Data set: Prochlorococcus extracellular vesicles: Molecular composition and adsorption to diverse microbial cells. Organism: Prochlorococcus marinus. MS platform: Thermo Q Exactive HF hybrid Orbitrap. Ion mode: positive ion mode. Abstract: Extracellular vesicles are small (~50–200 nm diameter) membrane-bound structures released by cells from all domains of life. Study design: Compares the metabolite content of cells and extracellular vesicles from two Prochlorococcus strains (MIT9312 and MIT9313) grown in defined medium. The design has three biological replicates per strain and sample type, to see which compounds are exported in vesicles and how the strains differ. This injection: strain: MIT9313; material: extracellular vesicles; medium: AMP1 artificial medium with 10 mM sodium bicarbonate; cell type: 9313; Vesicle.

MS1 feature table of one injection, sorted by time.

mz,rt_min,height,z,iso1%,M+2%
212.020,10.22,5.6e4,-,-,-
827.061,10.22,5.6e4,-,-,-
115.060,10.22,5.5e4,-,-,-
870.579,10.22,4.6e4,-,-,-
337.051,10.23,2.0e5,-,-,-
341.045,10.23,1.9e5,-,-,-
394.048,10.23,1.3e5,-,-,-
601.068,10.23,9.7e4,-,-,-
343.042,10.23,6.0e4,-,-,-
556.553,10.23,5.5e4,-,-,-
528.554,10.23,5.5e4,-,-,-
172.991,10.23,5.0e4,-,-,-
576.565,10.23,4.0e4,-,-,-
445.055,10.25,4.2e5,-,-,-
344.041,10.25,4.0e5,-,-,-
417.555,10.25,2.9e5,-,-,-
877.070,10.25,2.7e5,-,-,-
817.076,10.25,2.0e5,-,-,-
364.552,10.25,2.0e5,-,-,-
228.207,10.25,1.8e5,-,-,-
714.566,10.25,1.7e5,-,-,-
657.235,10.25,1.7e5,1,31,-
495.182,10.25,1.6e5,1,13,-
223.192,10.25,1.2e5,-,-,-
875.570,10.25,9.3e4,-,-,-
291.038,10.25,8.5e4,-,-,-
527.556,10.25,7.3e4,-,-,-
241.034,10.25,6.6e4,-,-,-
674.261,10.25,5.4e4,-,-,-
214.017,10.25,4.8e4,-,-,-
559.049,10.25,3.9e4,-,-,-
166.957,10.25,3.9e4,-,-,-
656.070,10.26,4.8e5,-,-,-
603.066,10.26,3.9e5,-,-,-
664.058,10.26,3.6e5,-,-,-
505.048,10.26,3.1e5,-,-,-
819.073,10.26,2.9e5,-,-,-
449.048,10.26,1.5e5,-,-,-
470.558,10.26,9.7e4,-,-,-
580.558,10.26,9.2e4,-,-,-
346.038,10.26,6.0e4,-,-,-
877.567,10.26,5.9e4,-,-,-
454.042,10.26,5.8e4,-,-,-
181.038,10.28,5.4e5,-,-,-
608.059,10.28,3.4e5,-,-,-
604.065,10.28,2.7e5,-,-,-
221.128,10.28,2.3e5,1,20,-
712.568,10.28,1.7e5,-,-,-
872.575,10.28,1.1e5,-,-,-
526.557,10.28,7.9e4,-,-,-
740.566,10.28,7.3e4,-,-,-
606.561,10.28,5.9e4,-,-,-
761.026,10.28,5.7e4,-,-,-
420.550,10.30,2.7e5,-,-,-
365.550,10.30,2.4e5,-,-,-
392.051,10.30,1.9e5,-,-,-
878.068,10.30,1.8e5,-,-,-
129.139,10.30,1.6e5,-,-,-
874.572,10.30,1.1e5,-,-,-
548.066,10.30,1.0e5,-,-,-
474.553,10.30,9.0e4,-,-,-
224.030,10.30,5.1e4,-,-,-
600.020,10.30,4.8e4,-,-,-
419.052,10.30,4.6e4,-,-,-
737.571,10.30,4.0e4,-,-,-
130.065,10.30,3.7e4,-,-,-
869.081,10.31,1.2e5,-,-,-
710.570,10.31,8.4e4,-,-,-
760.027,10.31,5.8e4,-,-,-
657.069,10.31,3.9e4,-,-,-
144.081,10.31,3.8e4,-,-,-
154.980,10.33,2.2e5,-,-,-
232.044,10.33,1.7e5,-,-,-
666.055,10.33,1.5e5,-,-,-
230.047,10.33,1.2e5,-,-,-
507.045,10.33,8.3e4,-,-,-
871.576,10.33,6.7e4,-,-,-
605.562,10.33,5.6e4,-,-,-
314.544,10.33,5.4e4,-,-,-
602.066,10.33,4.6e4,-,-,-
205.986,10.34,1.7e5,-,-,-
200.002,10.34,5.3e4,-,-,-
601.018,10.34,5.1e4,-,-,-
164.960,10.34,4.0e4,-,-,-
763.024,10.34,4.0e4,-,-,-
152.983,10.36,3.2e5,-,-,-
239.037,10.36,2.0e5,-,-,-
207.984,10.36,2.0e5,-,-,-
209.981,10.36,7.9e4,-,-,-
168.961,10.36,6.9e4,-,-,-
156.978,10.36,6.9e4,-,-,-
170.010,10.36,4.8e4,-,-,-
224.033,10.36,3.8e4,-,-,-
120.066,10.36,3.7e4,-,-,-
156.984,10.37,5.0e5,-,-,-
209.987,10.37,4.1e5,-,-,-
211.984,10.37,2.8e5,-,-,-
345.003,10.37,6.4e4,-,-,-
213.981,10.37,5.9e4,-,-,-
216.021,10.37,4.8e4,-,-,-
